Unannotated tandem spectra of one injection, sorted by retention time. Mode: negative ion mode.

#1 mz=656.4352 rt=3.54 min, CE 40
202.079:100; 203.087:98; 201.072:36; 607.151:3; 380.766:3; 265.934:3; 92.928:3

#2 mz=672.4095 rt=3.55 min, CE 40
202.079:100; 203.087:95; 201.072:42; 92.928:11; 202.977:4; 94.925:4; 425.077:3

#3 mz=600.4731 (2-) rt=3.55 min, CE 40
202.079:100; 203.087:93; 201.072:34; 94.925:5; 374.567:4; 87.184:3; 88.204:3; 92.928:3

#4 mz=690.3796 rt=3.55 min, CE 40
203.087:100; 202.079:85; 201.072:33; 92.928:14; 94.925:12; 110.899:6; 108.902:6; 316.725:5; 203.052:4; 623.867:4

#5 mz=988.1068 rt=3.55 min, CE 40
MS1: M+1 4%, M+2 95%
203.087:100; 202.079:92; 201.071:38; 92.928:11; 108.902:8; 94.925:6; 110.899:6; 445.429:4

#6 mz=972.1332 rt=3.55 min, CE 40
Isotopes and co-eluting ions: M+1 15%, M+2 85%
203.087:100; 202.079:98; 201.072:42; 92.928:9; 94.925:7; 478.037:4; 833.284:3

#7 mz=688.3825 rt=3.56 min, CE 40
203.087:100; 202.079:98; 201.071:44; 92.928:19; 94.926:10; 108.902:7; 110.899:4; 523.581:4; 242.790:4; 316.726:3

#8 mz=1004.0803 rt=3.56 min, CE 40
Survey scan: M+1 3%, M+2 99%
202.079:100; 203.087:97; 201.071:41; 108.902:39; 110.899:29; 258.766:11; 260.763:7; 556.493:7; 332.698:7; 256.768:7

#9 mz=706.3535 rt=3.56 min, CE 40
202.079:100; 203.087:95; 108.902:49; 110.899:40; 201.071:33; 334.695:10; 332.697:10; 112.897:8; 258.764:8; 260.762:6

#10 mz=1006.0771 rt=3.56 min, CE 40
202.079:100; 203.087:99; 108.902:39; 201.072:33; 110.899:33; 258.765:10; 112.897:7; 332.698:6; 260.762:6; 558.493:6

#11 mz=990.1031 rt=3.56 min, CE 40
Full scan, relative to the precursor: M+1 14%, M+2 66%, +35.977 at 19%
203.087:100; 202.079:88; 201.072:34; 92.928:14; 108.902:12; 94.925:12; 110.899:11; 700.448:3; 297.091:3; 291.802:3

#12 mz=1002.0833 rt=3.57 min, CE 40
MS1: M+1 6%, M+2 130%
203.087:100; 202.079:96; 108.902:74; 201.071:35; 110.899:34; 258.765:16; 256.766:15; 332.696:12; 630.423:9; 330.701:6

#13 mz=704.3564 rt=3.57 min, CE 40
202.079:100; 203.087:86; 108.902:64; 110.899:36; 201.072:32; 332.698:19; 258.763:13; 256.767:9; 334.693:8; 330.700:7

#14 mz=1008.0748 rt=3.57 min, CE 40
203.087:100; 202.079:94; 110.899:38; 201.072:37; 108.902:28; 336.691:7; 112.897:7; 258.766:7; 334.695:6; 260.761:6

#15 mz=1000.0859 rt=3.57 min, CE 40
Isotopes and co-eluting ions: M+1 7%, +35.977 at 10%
202.079:100; 203.087:92; 108.902:33; 201.072:31; 110.899:14; 258.765:8; 332.697:6; 256.769:5; 554.496:5; 330.701:4

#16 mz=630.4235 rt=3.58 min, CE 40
202.079:100; 203.087:92; 108.902:44; 201.072:41; 110.899:23; 258.765:10; 332.696:8; 256.768:7; 260.766:4

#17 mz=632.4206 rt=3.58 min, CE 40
202.079:100; 203.087:98; 201.072:38; 110.899:35; 108.902:34; 258.765:11; 260.762:8; 334.694:7; 112.897:6; 332.696:6

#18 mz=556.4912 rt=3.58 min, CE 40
202.079:100; 203.087:99; 108.902:37; 201.071:32; 110.899:30; 258.765:8; 202.103:6; 112.896:4; 332.698:4; 260.763:3

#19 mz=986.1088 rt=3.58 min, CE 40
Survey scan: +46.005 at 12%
203.087:100; 202.079:90; 201.072:29; 108.902:7; 110.900:7; 92.928:4; 202.978:3

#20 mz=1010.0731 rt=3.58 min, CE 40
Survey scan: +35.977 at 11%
203.087:100; 202.079:96; 201.071:30; 108.902:7; 110.899:5

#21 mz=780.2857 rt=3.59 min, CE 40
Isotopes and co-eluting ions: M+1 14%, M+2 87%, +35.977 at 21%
203.087:100; 202.079:86; 201.071:39; 110.900:5; 108.902:5; 203.052:3

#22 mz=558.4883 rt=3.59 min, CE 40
203.087:100; 202.079:92; 201.072:34; 108.902:6; 110.899:5

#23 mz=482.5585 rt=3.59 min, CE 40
203.087:100; 202.079:98; 201.071:40; 135.020:4; 110.899:3

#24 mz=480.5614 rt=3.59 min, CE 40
202.079:100; 203.087:98; 201.072:45; 108.902:5; 110.899:4; 203.053:3; 287.895:3

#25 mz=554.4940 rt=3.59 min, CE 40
203.087:100; 202.079:97; 201.072:44; 203.052:4; 430.820:4; 110.900:3; 173.090:3; 302.261:3; 155.865:3

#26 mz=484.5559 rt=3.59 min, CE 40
203.087:100; 202.079:87; 201.072:43; 202.056:6; 203.052:3

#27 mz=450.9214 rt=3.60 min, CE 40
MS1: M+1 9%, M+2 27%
59.014:100; 156.991:48; 203.087:39; 202.079:35; 201.072:14

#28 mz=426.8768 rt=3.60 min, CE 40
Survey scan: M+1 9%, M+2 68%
203.087:100; 202.079:79; 132.946:58; 201.071:36; 59.014:25; 156.991:7; 115.966:3

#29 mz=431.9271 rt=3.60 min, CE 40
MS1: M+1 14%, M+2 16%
202.079:100; 203.087:90; 59.014:74; 235.974:48; 201.072:37; 191.985:6; 203.049:4; 359.180:3; 125.139:3

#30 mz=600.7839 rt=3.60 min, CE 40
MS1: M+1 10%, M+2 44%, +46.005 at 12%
202.079:100; 203.087:92; 201.072:31; 110.899:10; 132.947:7; 108.902:6; 134.945:4; 59.014:4

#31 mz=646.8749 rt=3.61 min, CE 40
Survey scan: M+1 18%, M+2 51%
59.014:100; 156.991:84; 203.087:63; 202.079:61; 201.071:23; 254.968:13; 352.946:5

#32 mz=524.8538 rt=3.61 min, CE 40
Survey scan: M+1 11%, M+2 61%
203.087:100; 202.079:100; 132.946:40; 201.072:32; 59.014:20; 156.991:9; 230.924:5; 262.998:3; 466.683:3

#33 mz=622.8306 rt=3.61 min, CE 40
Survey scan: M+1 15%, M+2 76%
203.087:100; 202.079:91; 132.947:54; 201.071:36; 59.014:22; 156.992:11; 230.924:8; 328.901:6; 408.201:3; 202.977:3

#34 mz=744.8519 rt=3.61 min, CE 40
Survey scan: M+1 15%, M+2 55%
59.014:100; 156.991:92; 202.079:89; 203.087:79; 201.072:31; 352.945:15; 254.968:14

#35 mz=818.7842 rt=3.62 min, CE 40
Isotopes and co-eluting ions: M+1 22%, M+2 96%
203.087:100; 202.079:91; 132.946:43; 201.072:37; 328.901:24; 59.014:18; 156.991:15; 426.881:6; 230.925:4; 607.125:3

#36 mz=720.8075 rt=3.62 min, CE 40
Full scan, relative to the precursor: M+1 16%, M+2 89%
203.087:100; 202.079:88; 132.946:51; 201.072:35; 59.014:23; 156.991:17; 328.900:16; 203.053:3

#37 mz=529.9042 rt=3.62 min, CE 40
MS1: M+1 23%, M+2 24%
203.087:100; 202.079:80; 235.974:80; 59.014:79; 201.072:41; 191.984:8; 156.991:6; 333.955:3; 176.961:3

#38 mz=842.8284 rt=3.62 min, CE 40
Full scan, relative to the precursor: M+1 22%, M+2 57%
203.087:100; 202.079:82; 59.014:81; 156.991:64; 201.071:38; 352.945:17; 254.969:9; 450.923:3

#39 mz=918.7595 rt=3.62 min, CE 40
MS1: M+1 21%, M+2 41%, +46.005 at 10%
203.087:100; 202.079:95; 201.071:35; 132.947:19; 59.014:18; 134.944:12; 330.900:11; 156.992:10; 328.900:8; 428.877:5

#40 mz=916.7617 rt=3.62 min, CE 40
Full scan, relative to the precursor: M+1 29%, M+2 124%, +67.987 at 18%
202.079:100; 203.087:94; 201.072:37; 132.946:27; 59.014:20; 328.900:14; 156.991:10; 202.103:5; 426.880:4; 834.901:3

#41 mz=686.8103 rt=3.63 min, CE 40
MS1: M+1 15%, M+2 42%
203.087:100; 202.079:93; 59.014:69; 201.072:40; 156.991:34; 392.880:34; 294.904:20; 490.865:3

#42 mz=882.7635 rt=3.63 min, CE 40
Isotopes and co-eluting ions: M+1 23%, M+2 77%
203.087:100; 202.079:82; 59.014:45; 201.072:33; 156.991:25; 392.881:25; 490.856:25; 294.903:12; 588.835:3

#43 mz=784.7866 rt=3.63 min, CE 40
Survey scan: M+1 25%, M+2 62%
203.087:100; 202.079:85; 59.014:55; 392.881:44; 201.071:33; 156.991:28; 294.904:10; 490.859:9

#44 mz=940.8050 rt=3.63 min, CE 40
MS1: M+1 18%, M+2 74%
203.087:100; 202.079:93; 59.014:39; 201.071:35; 156.991:31; 352.946:13; 254.969:4

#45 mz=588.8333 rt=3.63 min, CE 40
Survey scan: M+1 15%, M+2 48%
202.079:100; 203.087:92; 59.014:60; 201.072:38; 156.991:26; 294.903:18; 392.883:6; 388.897:3; 202.978:3

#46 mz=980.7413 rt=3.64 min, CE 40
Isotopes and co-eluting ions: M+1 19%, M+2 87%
203.087:100; 202.079:96; 201.071:34; 59.014:29; 156.991:21; 490.857:16; 392.882:9; 294.904:8; 588.836:6

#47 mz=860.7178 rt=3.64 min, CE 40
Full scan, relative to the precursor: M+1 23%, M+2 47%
203.087:100; 202.079:93; 201.071:40; 468.813:10; 59.014:7; 132.946:6; 370.834:6; 466.817:4; 368.839:4; 156.991:3

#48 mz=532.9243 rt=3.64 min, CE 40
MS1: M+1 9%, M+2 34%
203.087:100; 202.079:95; 201.071:39; 59.014:21; 141.017:15; 203.052:4; 156.991:3

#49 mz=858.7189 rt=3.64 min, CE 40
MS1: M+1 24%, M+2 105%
203.087:100; 202.079:94; 201.072:37; 466.813:12; 132.947:11; 368.838:11; 59.014:8; 270.860:4; 416.153:3

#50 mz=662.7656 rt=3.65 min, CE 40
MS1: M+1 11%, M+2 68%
203.087:100; 202.079:92; 201.071:42; 368.835:16; 132.947:11; 270.858:5; 59.014:5; 203.052:4; 290.093:3

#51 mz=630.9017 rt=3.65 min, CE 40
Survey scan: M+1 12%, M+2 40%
202.079:100; 203.087:94; 201.071:39; 59.014:13; 141.017:10; 156.992:4; 238.992:4

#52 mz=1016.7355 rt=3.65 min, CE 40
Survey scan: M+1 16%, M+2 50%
203.087:100; 202.079:100; 201.071:34; 59.014:8; 132.947:6; 156.991:5; 428.802:3; 328.901:3; 898.788:3

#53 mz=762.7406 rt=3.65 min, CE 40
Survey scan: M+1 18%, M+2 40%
203.087:100; 202.079:95; 201.072:35; 370.835:10; 368.836:7; 59.014:6; 132.946:6; 134.944:5; 468.810:4

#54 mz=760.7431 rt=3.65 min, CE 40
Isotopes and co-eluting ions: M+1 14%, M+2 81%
202.079:100; 203.087:100; 201.071:32; 368.834:20; 132.947:10; 466.815:10; 59.014:8; 270.859:5; 251.778:3; 167.816:3

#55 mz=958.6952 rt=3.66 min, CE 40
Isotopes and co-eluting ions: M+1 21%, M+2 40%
203.087:100; 202.079:97; 201.072:34; 59.014:10; 132.947:9; 468.812:6; 156.992:5; 564.790:4; 203.050:4; 839.213:4

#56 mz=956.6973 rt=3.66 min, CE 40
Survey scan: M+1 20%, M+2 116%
203.087:100; 202.079:91; 201.072:35; 132.947:8; 59.014:7; 564.791:5; 270.858:4; 156.990:4; 399.400:3; 203.051:3

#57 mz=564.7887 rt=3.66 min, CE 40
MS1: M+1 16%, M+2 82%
203.087:100; 202.079:87; 201.072:34; 132.947:8; 270.860:6; 59.014:6; 69.006:3

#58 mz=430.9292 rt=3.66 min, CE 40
203.087:100; 202.079:85; 201.071:41; 59.014:12; 234.978:5; 202.976:3

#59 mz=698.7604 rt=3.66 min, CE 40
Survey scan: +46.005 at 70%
203.087:100; 202.079:95; 201.072:32; 132.947:4; 520.359:4

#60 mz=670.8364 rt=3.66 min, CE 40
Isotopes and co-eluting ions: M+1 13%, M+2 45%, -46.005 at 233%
202.079:100; 203.087:91; 201.072:35; 59.014:16; 376.908:11; 141.017:7; 278.930:5; 202.978:4; 135.151:3; 341.966:3

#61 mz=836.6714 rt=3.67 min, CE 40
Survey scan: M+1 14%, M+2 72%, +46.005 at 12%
202.079:100; 203.087:93; 201.072:35; 132.947:5; 202.978:4; 444.770:4

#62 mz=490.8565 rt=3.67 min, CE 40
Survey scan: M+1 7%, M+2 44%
203.087:100; 202.079:93; 201.071:35; 59.014:21; 156.991:9

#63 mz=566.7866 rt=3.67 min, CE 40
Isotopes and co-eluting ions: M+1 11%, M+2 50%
203.087:100; 202.079:98; 201.071:35; 134.943:5; 132.947:4; 384.362:3

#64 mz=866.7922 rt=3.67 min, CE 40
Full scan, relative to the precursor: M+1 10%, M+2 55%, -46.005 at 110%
203.087:100; 202.079:99; 201.071:36; 59.014:15; 474.882:7; 376.908:6; 156.991:6; 278.931:5; 248.074:4; 338.716:3

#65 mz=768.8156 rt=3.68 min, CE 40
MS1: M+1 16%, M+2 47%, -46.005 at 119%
202.079:100; 203.087:98; 201.071:38; 376.907:15; 59.014:12; 141.017:5; 278.931:5; 60.027:3; 50.025:3; 156.991:3

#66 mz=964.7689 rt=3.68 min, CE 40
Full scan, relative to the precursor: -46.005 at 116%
202.079:100; 203.087:94; 201.072:38; 59.014:11; 474.881:6; 278.928:5; 572.860:5; 141.017:4; 409.703:4; 160.127:3

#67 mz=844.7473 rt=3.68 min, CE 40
203.087:100; 202.079:92; 201.071:37; 59.014:18; 156.991:12; 352.862:3; 203.051:3

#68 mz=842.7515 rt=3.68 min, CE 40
202.079:100; 203.087:95; 201.072:42; 59.014:32; 156.991:22; 352.947:6; 352.862:5; 116.973:4; 62.891:4; 401.275:4

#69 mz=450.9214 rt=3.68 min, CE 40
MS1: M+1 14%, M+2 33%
59.014:100; 156.991:56; 203.087:51; 202.079:45; 201.071:18; 202.056:3

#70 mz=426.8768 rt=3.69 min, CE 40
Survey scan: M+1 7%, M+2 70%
202.079:100; 203.087:99; 201.072:44; 132.946:27; 59.014:13; 104.090:3

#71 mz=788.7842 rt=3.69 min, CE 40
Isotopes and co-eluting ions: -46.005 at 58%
203.087:100; 202.079:100; 201.071:43; 59.014:15; 156.992:4; 394.881:4

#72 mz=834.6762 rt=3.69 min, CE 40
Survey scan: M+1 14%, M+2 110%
202.079:100; 203.087:94; 201.072:39; 409.294:3

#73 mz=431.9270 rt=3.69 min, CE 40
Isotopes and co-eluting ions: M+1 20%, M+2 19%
203.087:100; 202.079:96; 59.014:61; 235.974:42; 201.071:33; 191.984:5; 202.980:3

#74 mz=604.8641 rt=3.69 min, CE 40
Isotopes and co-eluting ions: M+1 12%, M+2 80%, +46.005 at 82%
203.087:100; 202.079:97; 201.072:40; 59.014:15; 156.991:10; 203.051:3

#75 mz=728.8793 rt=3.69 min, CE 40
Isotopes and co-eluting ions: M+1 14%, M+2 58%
202.079:100; 203.087:88; 201.071:37; 59.014:15; 141.017:12; 156.990:6; 74.933:3; 372.423:3

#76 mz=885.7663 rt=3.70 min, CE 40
203.087:100; 202.079:98; 201.071:43; 59.014:13; 156.991:7; 492.852:5; 203.032:4; 450.805:3

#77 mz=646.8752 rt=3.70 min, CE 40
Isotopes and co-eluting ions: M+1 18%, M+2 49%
59.014:100; 156.991:90; 203.087:68; 202.079:66; 201.071:29; 254.968:10

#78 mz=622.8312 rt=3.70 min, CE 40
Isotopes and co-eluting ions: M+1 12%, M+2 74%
203.087:100; 202.079:93; 201.072:37; 132.947:22; 59.014:12; 156.992:7; 350.655:3

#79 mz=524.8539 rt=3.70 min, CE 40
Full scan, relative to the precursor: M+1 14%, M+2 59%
202.079:100; 203.087:90; 201.071:30; 132.947:24; 59.014:11; 202.103:5; 56.970:3

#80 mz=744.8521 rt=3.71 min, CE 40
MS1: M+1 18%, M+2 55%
59.014:100; 202.079:98; 203.087:95; 156.991:85; 201.071:42; 352.944:14; 254.968:11; 219.080:3; 202.979:3

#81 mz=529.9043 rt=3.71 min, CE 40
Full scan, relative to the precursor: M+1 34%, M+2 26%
202.079:100; 203.087:95; 59.014:70; 235.974:65; 201.071:37; 191.985:7; 156.992:5; 157.119:4; 95.929:3; 273.767:3

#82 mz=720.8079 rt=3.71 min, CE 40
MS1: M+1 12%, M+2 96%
202.079:100; 203.087:96; 201.072:33; 132.946:23; 59.014:15; 156.991:8; 328.903:6; 203.052:4; 396.813:3

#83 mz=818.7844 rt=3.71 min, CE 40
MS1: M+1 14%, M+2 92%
202.079:100; 203.087:96; 201.071:34; 132.946:22; 59.014:16; 156.991:10; 328.902:9; 607.142:4; 118.023:3

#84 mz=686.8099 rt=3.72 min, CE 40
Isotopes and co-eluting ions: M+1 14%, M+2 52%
59.014:100; 202.079:90; 203.087:83; 392.881:59; 156.991:48; 201.072:25; 294.903:25

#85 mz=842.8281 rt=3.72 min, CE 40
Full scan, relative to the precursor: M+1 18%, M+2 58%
203.087:100; 202.079:100; 59.014:73; 156.991:55; 201.071:44; 352.944:21; 450.837:6; 254.969:5; 607.180:4; 196.008:4

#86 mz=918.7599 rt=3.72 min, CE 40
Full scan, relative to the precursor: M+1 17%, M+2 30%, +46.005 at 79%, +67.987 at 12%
203.087:100; 202.079:97; 201.071:42; 132.946:11; 59.014:10; 202.056:7; 134.944:6; 156.991:6; 330.897:5; 607.164:4

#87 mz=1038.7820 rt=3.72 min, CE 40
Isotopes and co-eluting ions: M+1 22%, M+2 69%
203.087:100; 202.079:95; 201.072:42; 59.014:26; 156.991:18; 352.944:7; 813.350:4; 120.135:3

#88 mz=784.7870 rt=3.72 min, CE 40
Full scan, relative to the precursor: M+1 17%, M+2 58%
202.079:100; 203.087:99; 59.014:91; 392.880:74; 156.991:40; 201.071:37; 490.857:16; 294.903:15; 392.939:6; 150.091:3

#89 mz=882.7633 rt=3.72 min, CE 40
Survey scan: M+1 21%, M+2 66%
203.087:100; 202.079:98; 59.014:84; 392.880:44; 156.991:39; 490.857:38; 201.072:35; 294.904:16; 588.837:7; 464.385:4

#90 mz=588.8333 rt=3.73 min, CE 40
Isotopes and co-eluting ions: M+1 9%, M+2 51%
203.087:100; 202.079:82; 59.014:80; 156.991:38; 201.071:35; 294.903:32; 392.877:13; 270.038:3; 198.763:3; 69.911:3

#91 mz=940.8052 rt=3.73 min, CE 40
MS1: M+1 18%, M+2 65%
203.087:100; 202.079:90; 201.071:36; 59.014:36; 156.991:25; 450.837:5; 352.947:5; 832.166:4; 92.085:3; 132.994:3

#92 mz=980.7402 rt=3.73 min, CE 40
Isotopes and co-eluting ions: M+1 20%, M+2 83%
203.087:100; 202.079:97; 59.014:39; 201.071:31; 156.991:20; 490.858:20; 588.836:11; 294.904:10; 392.881:8; 178.133:3

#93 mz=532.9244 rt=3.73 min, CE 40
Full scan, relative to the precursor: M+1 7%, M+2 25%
202.079:100; 203.087:90; 201.071:36; 59.014:32; 141.017:22; 127.066:3; 310.294:3

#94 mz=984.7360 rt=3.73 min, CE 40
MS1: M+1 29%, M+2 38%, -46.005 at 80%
203.087:100; 202.079:99; 201.072:32; 59.014:15; 156.992:7; 202.979:5; 492.861:4; 627.535:3; 60.981:3

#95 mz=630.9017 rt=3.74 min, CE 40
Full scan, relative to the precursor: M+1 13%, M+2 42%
203.087:100; 202.079:95; 201.071:36; 59.014:23; 141.017:19; 156.991:8; 238.995:6; 203.051:5; 616.389:4; 202.979:3

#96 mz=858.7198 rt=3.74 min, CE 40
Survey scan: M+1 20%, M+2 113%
203.087:100; 202.079:98; 201.071:33; 132.947:9; 59.014:9; 368.836:8; 466.813:8; 270.859:4; 201.027:3; 202.978:3

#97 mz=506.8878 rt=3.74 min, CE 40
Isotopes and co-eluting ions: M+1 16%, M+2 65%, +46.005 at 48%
203.087:100; 202.079:96; 201.071:43; 59.014:11; 156.991:8; 202.978:4; 107.907:3

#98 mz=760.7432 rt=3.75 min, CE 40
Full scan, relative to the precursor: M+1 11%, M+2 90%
203.086:100; 202.079:99; 201.071:39; 368.836:17; 132.947:12; 466.810:8; 59.014:7; 194.150:4; 202.977:4; 503.173:3

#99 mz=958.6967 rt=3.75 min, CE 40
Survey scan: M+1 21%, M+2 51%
203.087:100; 202.079:94; 201.072:34; 59.014:7; 156.992:4; 202.103:4; 466.814:4; 836.706:4; 282.048:3; 164.028:3

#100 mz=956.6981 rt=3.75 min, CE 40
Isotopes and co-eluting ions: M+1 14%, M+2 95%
203.087:100; 202.079:93; 201.071:36; 59.014:9; 564.794:4; 565.382:3; 136.051:3

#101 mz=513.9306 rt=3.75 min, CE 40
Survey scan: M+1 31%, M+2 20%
203.087:100; 202.079:97; 201.071:45; 59.014:18; 235.974:13

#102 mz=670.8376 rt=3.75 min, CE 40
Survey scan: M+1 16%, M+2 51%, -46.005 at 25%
203.087:100; 202.079:89; 201.071:40; 59.014:27; 376.904:17; 278.930:9; 141.017:8; 201.026:4; 135.829:4

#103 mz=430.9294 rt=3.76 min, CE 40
202.079:100; 203.087:95; 201.071:34; 59.014:12; 234.978:7; 354.885:3; 300.758:3

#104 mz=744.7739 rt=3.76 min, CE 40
202.079:100; 203.087:94; 201.072:34; 59.014:12; 156.991:9; 352.861:6; 132.946:5; 254.886:4; 203.032:3

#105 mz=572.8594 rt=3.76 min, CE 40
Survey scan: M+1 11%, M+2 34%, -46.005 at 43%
202.079:100; 203.087:99; 201.072:34; 59.014:17; 278.931:10; 141.017:9; 376.905:6

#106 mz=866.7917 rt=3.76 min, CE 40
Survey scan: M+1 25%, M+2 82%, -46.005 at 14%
203.087:100; 202.079:88; 201.071:30; 59.014:10; 202.103:4; 376.908:3

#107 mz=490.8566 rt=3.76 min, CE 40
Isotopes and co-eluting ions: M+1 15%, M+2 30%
202.079:100; 203.087:91; 201.071:43; 59.014:18; 156.991:6; 202.978:4; 219.081:3

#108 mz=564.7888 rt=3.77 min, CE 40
203.087:100; 202.079:94; 201.072:40; 59.014:8; 132.947:7; 255.919:3

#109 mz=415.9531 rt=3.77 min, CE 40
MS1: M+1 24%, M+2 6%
203.087:100; 202.079:94; 201.072:37; 59.014:13; 235.974:5; 202.103:5

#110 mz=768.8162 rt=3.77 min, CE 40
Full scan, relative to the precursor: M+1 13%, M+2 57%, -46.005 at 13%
203.087:100; 202.079:99; 201.071:41; 376.908:9; 59.014:8; 278.930:7; 141.018:5; 203.052:4; 669.419:3

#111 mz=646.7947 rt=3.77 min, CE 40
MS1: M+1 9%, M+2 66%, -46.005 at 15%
203.087:100; 202.079:93; 201.071:40; 59.014:10; 352.864:6; 116.972:4; 202.976:4; 485.286:3; 143.870:3; 65.996:3

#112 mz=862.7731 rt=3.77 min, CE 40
203.087:100; 202.079:90; 201.071:35; 202.103:5; 373.886:5; 177.933:4; 347.748:3; 151.953:3; 160.910:3

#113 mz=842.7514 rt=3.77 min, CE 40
203.087:100; 202.079:98; 201.071:39; 203.033:5; 59.014:5; 450.839:4; 147.139:3

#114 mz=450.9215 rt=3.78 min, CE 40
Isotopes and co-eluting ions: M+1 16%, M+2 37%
203.087:100; 202.079:99; 201.071:43; 59.014:17; 156.992:9; 59.963:4; 248.914:3; 421.739:3

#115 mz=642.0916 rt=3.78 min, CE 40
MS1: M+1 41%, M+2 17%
203.087:100; 202.079:88; 201.071:34; 544.058:4; 219.084:3; 479.021:3

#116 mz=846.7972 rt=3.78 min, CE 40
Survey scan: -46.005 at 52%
203.087:100; 202.079:100; 201.072:32; 151.954:4; 283.027:3; 177.933:3; 247.169:3; 249.041:3; 129.091:3

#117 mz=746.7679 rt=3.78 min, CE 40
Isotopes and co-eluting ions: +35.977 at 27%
203.087:100; 202.079:99; 201.072:39; 201.032:4; 234.189:4; 350.987:3; 277.082:3; 500.726:3; 106.996:3

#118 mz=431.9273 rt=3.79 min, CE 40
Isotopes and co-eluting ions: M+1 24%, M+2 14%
202.079:100; 203.087:98; 201.072:41; 59.014:23; 235.974:12; 302.817:3

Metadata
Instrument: Thermo Orbitrap Exploris 120
Run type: pooled QC
This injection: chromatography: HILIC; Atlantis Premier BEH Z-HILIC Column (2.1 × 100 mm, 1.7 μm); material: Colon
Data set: Metabolic Flux Analysis of Glycolysis and the Pentose Phosphate Pathway Using U-¹³C-Glucose Stable Isotope Tracing in WT type and TIGAR-knockout HIEC-6 cells
